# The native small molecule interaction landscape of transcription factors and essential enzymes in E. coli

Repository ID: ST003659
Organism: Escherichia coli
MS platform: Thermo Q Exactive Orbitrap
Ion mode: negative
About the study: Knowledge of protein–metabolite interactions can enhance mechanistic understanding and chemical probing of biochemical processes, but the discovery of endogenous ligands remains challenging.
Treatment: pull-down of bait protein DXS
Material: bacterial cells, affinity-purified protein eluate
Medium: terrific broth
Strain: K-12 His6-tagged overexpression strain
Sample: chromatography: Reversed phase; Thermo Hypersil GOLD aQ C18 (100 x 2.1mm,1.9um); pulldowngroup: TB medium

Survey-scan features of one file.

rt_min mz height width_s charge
1.09 785.776 3.1e5 7 -
1.09 750.774 3.1e5 6 -
1.09 726.777 3.1e5 8 -
1.09 1063.675 3.0e5 5 -
1.09 628.828 2.9e5 10 -
1.09 242.947 2.9e5 10 -
1.09 587.863 2.9e5 9 -
1.09 1016.170 2.9e5 7 2
1.09 734.793 2.8e5 9 -
1.09 293.176 2.7e5 5 -
1.09 216.968 2.6e5 10 -
1.09 704.818 2.5e5 5 -
1.09 929.717 2.4e5 6 -
1.09 653.834 2.3e5 6 -
1.09 495.877 2.2e5 7 -
1.09 751.761 2.2e5 7 2
1.09 282.940 2.1e5 9 -
1.09 212.986 1.9e5 10 -
1.09 165.984 1.9e5 6 -
1.09 576.836 1.7e5 10 -
1.11 293.931 9.9e6 12 1
1.11 359.902 9.8e6 9 1
1.11 399.895 6.9e6 10 -
1.11 227.958 6.3e6 12 -
1.11 465.866 4.8e6 10 1
1.11 296.919 4.1e6 19 -
1.11 190.954 4.1e6 25 -
1.11 505.859 3.6e6 9 1
1.11 253.938 3.6e6 12 -
1.11 256.926 2.9e6 22 -
1.11 611.824 2.1e6 9 -
1.11 184.967 2.1e6 36 -
1.11 166.956 1.9e6 23 -
1.11 677.795 1.7e6 8 -
1.11 783.760 1.7e6 7 1
1.11 204.970 1.6e6 15 -
1.11 144.974 1.6e6 13 -
1.11 467.883 1.3e6 10 -
1.11 310.935 1.3e6 13 -
1.11 751.260 1.2e6 7 1
